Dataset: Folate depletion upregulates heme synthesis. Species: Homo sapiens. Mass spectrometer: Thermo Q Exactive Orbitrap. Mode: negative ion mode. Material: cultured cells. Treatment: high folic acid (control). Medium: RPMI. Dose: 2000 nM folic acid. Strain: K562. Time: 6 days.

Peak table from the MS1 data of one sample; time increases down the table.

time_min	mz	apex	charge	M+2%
15.93	90.971	5.3e5	-	-
15.93	154.947	3.5e5	-	-
16.08	94.993	2.3e5	-	-
16.11	143.108	2.4e5	-	-
16.19	186.004	2.0e5	-	-
16.19	114.020	1.8e5	-	-
16.26	94.993	2.6e5	-	-
16.37	135.030	6.4e5	-	-
16.37	186.004	1.8e5	-	-
16.37	114.020	1.5e5	-	-
16.55	90.971	5.2e5	-	-
16.55	156.960	1.2e5	-	-
16.66	91.022	1.7e5	-	-
16.70	94.993	2.9e5	-	-
16.73	143.108	2.4e5	-	-
16.77	186.004	3.3e5	-	-
16.77	114.020	2.9e5	-	-
16.84	90.971	5.1e5	-	-
16.84	94.993	2.9e5	-	-
16.84	143.108	2.1e5	-	-
16.99	406.902	1.5e5	-	-
17.02	135.030	6.0e5	-	-
17.13	90.971	4.8e5	-	-
17.13	94.993	3.2e5	-	-
17.21	328.925	1.9e5	-	-
17.24	135.030	6.3e5	-	-
17.24	94.993	3.3e5	-	-
17.24	143.108	2.4e5	-	-
17.43	94.993	3.7e5	-	-
17.43	105.019	1.8e5	-	-
17.46	154.960	1.1e5	-	-
17.61	135.030	4.5e5	-	-
17.61	94.993	3.6e5	-	-
17.64	120.972	1.2e5	-	-
17.64	314.886	8.2e4	-	-
17.75	135.030	4.2e5	-	-
17.86	94.993	3.9e5	-	-
17.86	250.947	1.7e5	-	-
17.86	121.029	1.6e5	-	-
17.86	254.919	1.4e5	-	-
18.01	100.986	2.1e5	-	-
18.01	172.970	1.2e5	-	-
18.08	122.967	1.6e5	-	-
18.16	114.019	3.4e5	-	-
18.19	94.993	4.1e5	-	-
18.19	156.908	1.3e5	-	-
18.45	135.030	3.7e5	-	-
18.48	100.986	2.9e5	-	-
18.48	122.967	2.1e5	-	-
18.59	94.993	4.3e5	-	-
18.59	394.851	1.7e5	-	-
18.59	288.886	1.2e5	-	-
18.63	500.814	8.8e4	-	-
18.65	397.859	1.4e5	-	-
18.67	523.819	9.7e4	-	-
18.67	576.802	9.3e4	-	-
18.67	609.790	9.1e4	-	-
18.69	682.769	8.2e4	-	-
18.70	89.024	1.2e5	-	-
18.74	156.943	3.5e5	-	-
18.74	134.986	9.0e4	-	-
18.77	266.929	2.3e5	-	-
18.81	200.957	1.8e5	-	-
18.85	188.948	3.6e5	-	-
18.85	222.915	3.6e5	-	-
18.85	143.108	3.4e5	-	-
18.85	188.929	3.0e5	-	-
18.85	167.961	2.0e5	-	-
18.85	394.851	1.6e5	-	-
18.85	478.857	1.4e5	-	-
18.85	208.954	1.2e5	-	-
18.88	124.001	2.5e5	-	-
18.88	101.989	1.8e5	-	-
18.88	979.345	1.8e5	-	-
18.88	402.371	1.4e5	-	-
18.88	315.401	1.2e5	-	-
18.88	684.779	8.4e4	-	-
18.90	376.907	1.1e5	-	-
18.92	188.947	4.8e5	-	-
18.92	122.963	3.3e5	-	-
18.92	397.860	2.1e5	-	-
18.92	310.935	2.0e5	-	-
18.92	860.720	1.8e5	-	-
18.92	188.869	1.7e5	-	-
18.92	454.351	1.7e5	2	-
18.92	439.862	1.5e5	-	-
18.92	367.858	1.5e5	-	-
18.92	470.838	1.3e5	-	-
18.92	228.839	1.2e5	-	-
18.92	367.906	1.2e5	-	-
18.92	293.920	8.8e4	-	-
18.92	400.653	8.3e4	-	-
18.92	416.842	8.2e4	-	-
18.94	633.796	3.7e5	-	-
18.94	270.942	2.5e5	-	-
18.94	296.918	1.3e5	-	-
18.95	683.442	5.9e5	-	-
18.95	895.372	5.2e5	-	-
18.95	122.972	3.4e5	-	-
18.95	400.846	2.6e5	-	-
18.95	344.877	2.5e5	-	-
18.95	838.396	2.2e5	-	-
18.95	334.879	1.7e5	-	-
18.95	168.961	1.7e5	-	-
18.95	450.841	1.6e5	-	-
18.95	362.891	1.5e5	-	-
18.95	349.389	1.5e5	-	-
18.95	697.107	1.4e5	-	-
18.95	416.899	1.4e5	-	-
18.95	103.413	1.3e5	-	-
18.95	103.411	1.2e5	-	-
18.95	402.884	1.2e5	-	-
18.95	452.852	1.1e5	-	-
18.95	332.901	9.1e4	-	-
18.97	334.912	1.2e5	-	-
18.97	692.784	1.1e5	-	-
18.97	661.449	1.0e5	-	-
18.99	970.686	7.1e5	-	-
18.99	188.930	7.1e5	-	-
18.99	767.416	6.8e5	-	-
18.99	739.261	5.8e5	2	-
18.99	633.295	5.8e5	-	-
18.99	772.249	5.5e5	2	-
18.99	845.229	4.5e5	2	-
18.99	343.896	3.8e5	-	-
18.99	825.229	3.7e5	-	-
18.99	389.877	3.6e5	-	-
18.99	480.852	3.3e5	-	-
18.99	334.917	3.0e5	-	-
18.99	931.194	2.9e5	2	-
18.99	313.917	2.7e5	-	-
18.99	898.209	2.6e5	2	-
18.99	91.637	2.4e5	-	-
18.99	102.990	2.1e5	-	-
18.99	874.049	1.9e5	-	-
18.99	951.192	1.8e5	-	-
18.99	79.864	1.5e5	-	-
18.99	70.313	1.2e5	-	-
18.99	165.973	1.2e5	-	-
18.99	629.786	1.2e5	-	-
18.99	333.899	1.1e5	-	-
18.99	76.199	1.1e5	-	-
18.99	70.312	1.1e5	-	-
18.99	85.751	1.0e5	-	-
18.99	85.752	9.2e4	-	-
18.99	555.826	9.2e4	-	-
18.99	334.732	8.2e4	-	-
18.99	489.853	8.1e4	-	-
19.01	686.279	6.4e5	-	-
19.01	666.281	5.9e5	2	-
19.02	864.722	8.6e5	-	-
19.02	758.757	8.2e5	-	-
19.02	277.924	7.0e5	-	-
19.02	789.407	6.9e5	-	-
19.02	719.265	6.8e5	2	-
19.02	950.690	6.7e5	-	-
19.02	560.316	6.3e5	2	-
19.02	860.051	5.9e5	-	-
19.02	754.086	5.6e5	-	-
19.02	792.244	5.3e5	-	-
19.02	171.960	5.0e5	-	-
19.02	122.963	3.4e5	-	-
19.02	696.773	3.2e5	-	-
19.02	91.639	2.7e5	-	-
19.02	237.932	2.5e5	-	-
19.02	204.971	2.3e5	-	-
19.02	754.754	2.2e5	-	-
19.02	732.428	2.1e5	-	-
19.02	79.865	2.0e5	-	-
19.02	966.015	2.0e5	-	-
19.02	417.855	1.8e5	-	-
19.02	262.907	1.8e5	-	-
19.02	335.397	1.7e5	-	-
19.02	683.776	1.5e5	3	-
19.02	449.861	1.4e5	-	-
19.02	386.880	1.4e5	-	-
19.02	73.029	1.2e5	-	-
19.02	505.833	1.1e5	-	-
19.02	314.918	1.1e5	-	-
19.02	82.086	1.1e5	-	-
19.02	100.219	1.1e5	-	-
19.02	82.087	1.1e5	-	-
19.02	101.061	1.0e5	-	-
19.04	295.405	4.8e5	-	-
19.04	580.312	4.2e5	2	-
19.04	256.926	2.2e5	-	-
19.06	613.300	8.4e5	1	-
19.06	484.850	8.2e5	1	-
19.06	802.739	7.3e5	-	-
19.06	228.943	5.7e5	-	-
19.06	838.061	5.6e5	-	-
19.06	873.381	5.3e5	-	-
19.06	686.780	5.1e5	-	-
19.06	732.094	4.8e5	-	-
19.06	983.676	4.5e5	-	-
19.06	228.922	4.1e5	-	-
19.06	246.942	4.0e5	-	-
19.06	400.895	3.7e5	-	-
19.06	878.214	3.2e5	-	-
19.06	789.741	2.7e5	-	-
19.06	291.895	2.3e5	-	-
19.06	311.891	2.1e5	-	-
19.06	944.025	2.1e5	-	-
19.06	648.119	2.0e5	-	-
19.06	190.955	1.9e5	-	-
19.06	440.892	1.8e5	-	-
19.06	654.790	1.8e5	-	-
19.06	347.908	1.8e5	-	-
19.06	984.177	1.7e5	-	-
19.06	667.284	1.5e5	-	-
19.06	294.881	1.4e5	-	-
19.06	122.931	1.4e5	-	-
19.06	503.823	1.3e5	-	-
19.06	419.867	1.3e5	-	-
19.06	653.794	1.2e5	-	-
19.06	468.855	1.2e5	-	-
19.06	229.023	1.1e5	-	-
19.06	270.928	1.1e5	-	-
19.06	482.870	1.0e5	-	-
19.06	500.815	1.0e5	-	-
19.06	556.806	9.5e4	-	-
19.06	634.298	9.5e4	-	-
19.06	403.876	9.1e4	-	-
19.06	644.785	8.5e4	-	-
19.06	73.727	8.1e4	-	-
19.10	80.012	7.3e5	-	-
19.10	162.966	2.1e5	-	-
19.10	527.330	2.0e5	-	-
19.10	767.751	1.9e5	-	-
19.10	979.345	1.5e5	-	-
19.10	333.898	8.9e4	-	-
19.10	228.840	8.4e4	-	-
19.13	202.952	3.5e5	-	-
19.13	269.927	1.9e5	-	-
19.13	100.001	1.2e5	-	-
19.13	523.819	1.1e5	-	-
19.13	400.832	1.1e5	-	-
19.13	286.890	8.2e4	-	-
19.17	120.972	2.5e5	-	-
19.17	122.963	2.2e5	-	-
19.17	306.921	2.2e5	-	-
19.17	328.879	2.1e5	-	-
19.17	434.843	1.8e5	-	-
19.17	438.865	1.5e5	-	-
19.19	364.873	1.9e5	-	-
19.19	372.893	1.7e5	-	-
19.20	188.931	3.9e5	-	-
19.20	909.037	8.1e4	-	-
19.24	134.985	1.2e5	-	-
19.24	288.887	9.7e4	-	-
19.24	188.870	9.4e4	-	-
19.27	232.924	8.3e4	-	-
19.31	122.973	1.6e5	-	-
19.38	156.943	3.5e5	-	-
19.40	693.764	9.2e4	1	-
19.42	734.737	1.5e5	-	-
19.42	840.704	1.5e5	-	-
19.42	673.768	1.2e5	1	-
19.42	640.781	1.2e5	1	-
19.42	620.785	8.9e4	-	-
19.44	408.855	2.3e5	1	-
19.46	350.870	6.1e5	1	6
19.46	416.842	5.9e5	1	6
19.46	456.834	2.5e5	1	14
19.46	522.805	2.0e5	-	-
19.46	628.772	2.0e5	-	-
19.46	355.873	2.0e5	1	-
19.46	562.799	1.4e5	-	-
19.46	375.869	1.3e5	-	-
19.46	363.859	1.1e5	-	-
19.46	656.755	8.5e4	1	-
19.48	310.877	8.1e5	1	8
19.48	644.746	1.1e5	-	-
19.49	432.816	3.9e5	1	13
19.49	178.934	2.5e5	-	-
19.49	472.808	2.1e5	-	-
19.49	118.957	1.9e5	-	-
19.49	538.779	1.4e5	-	-
19.49	424.829	1.2e5	1	-
19.51	366.844	3.6e5	1	15
19.51	554.755	1.1e5	-	-
19.53	326.851	6.8e5	1	15
19.53	139.975	3.7e5	-	-
19.53	448.790	2.7e5	1	23
19.53	488.782	1.6e5	-	-
19.53	504.756	1.5e5	-	-
19.53	570.729	1.3e5	-	-
19.55	238.889	1.0e5	-	-
19.56	382.818	4.1e5	1	17
19.56	464.763	3.0e5	1	27
19.56	140.940	2.4e5	-	-
19.56	200.942	2.1e5	-	-
19.56	586.702	1.3e5	-	-
19.58	342.825	7.8e5	1	21
19.58	398.792	4.5e5	-	-
19.58	602.676	1.3e5	-	-
19.58	520.729	1.2e5	-	-
19.60	156.952	3.1e5	-	-
19.60	400.790	1.5e5	-	-
19.60	222.891	8.6e4	-	-
19.62	480.737	3.1e5	1	42
19.64	536.703	1.4e5	1	54
19.64	194.908	1.1e5	-	-
19.66	618.652	1.4e5	1	45
19.67	320.843	3.3e5	1	21
19.67	634.625	2.2e5	1	65
19.67	116.955	1.5e5	-	-
19.67	116.963	1.2e5	-	-
19.67	98.949	9.6e4	-	-
19.67	220.179	9.4e4	-	-
19.69	496.711	6.4e5	1	42
19.69	596.668	1.8e5	1	-
19.71	570.651	1.3e5	-	-
19.71	236.851	1.1e5	-	-
19.71	734.582	8.8e4	-	-
19.75	436.774	6.2e5	-	-
19.75	474.730	4.4e5	1	42
19.75	216.916	4.4e5	-	-
19.75	74.968	4.0e5	-	-
19.75	298.861	3.4e5	-	-
19.75	612.644	3.2e5	-	-
19.75	254.862	2.4e5	-	-
19.75	552.677	2.4e5	1	47
19.75	172.926	2.0e5	-	-
19.75	254.871	1.9e5	-	-
19.75	438.771	1.8e5	1	16
19.75	260.905	1.5e5	-	-
19.75	177.931	1.5e5	-	-
19.75	458.756	1.4e5	-	-
19.75	378.769	1.4e5	-	-
19.75	598.667	1.1e5	-	-
19.75	574.686	1.0e5	-	-
19.75	434.736	1.0e5	-	-
19.75	772.539	8.3e4	1	89
19.77	512.685	8.4e5	1	49
19.77	240.857	2.9e5	-	-
19.77	536.729	1.1e5	-	-
19.77	314.851	9.4e4	-	-
19.78	172.917	3.2e5	-	-
19.78	614.642	1.7e5	-	-
19.78	116.964	1.5e5	-	-
19.78	296.823	1.4e5	-	-
19.78	236.873	1.3e5	-	-
19.78	516.681	1.0e5	-	-
19.78	750.558	8.6e4	-	-
19.78	232.905	8.4e4	-	-
19.78	97.984	8.4e4	-	-
19.78	141.974	8.4e4	-	-
19.80	650.599	2.4e5	-	-
19.80	568.652	1.8e5	-	-
19.82	117.963	2.5e5	-	-
19.82	652.597	1.6e5	1	-
19.86	116.955	1.0e5	-	-
20.04	122.967	5.0e5	-	-
20.04	135.030	4.6e5	-	-
20.04	244.906	1.4e5	-	-
20.04	326.851	1.2e5	-	-
20.04	140.978	1.0e5	-	-
20.04	294.134	8.2e4	1	-
20.08	223.024	1.1e5	-	-
20.15	94.993	4.4e5	-	-
20.15	235.121	1.7e5	1	-
20.18	90.971	3.3e5	-	-
20.22	464.763	9.2e4	-	-
20.24	382.818	9.8e4	-	-
20.33	326.851	1.5e5	-	-
20.37	94.993	4.6e5	-	-
20.44	366.844	8.4e4	-	-
20.48	238.889	1.2e5	-	-
20.77	121.029	1.2e5	-	-
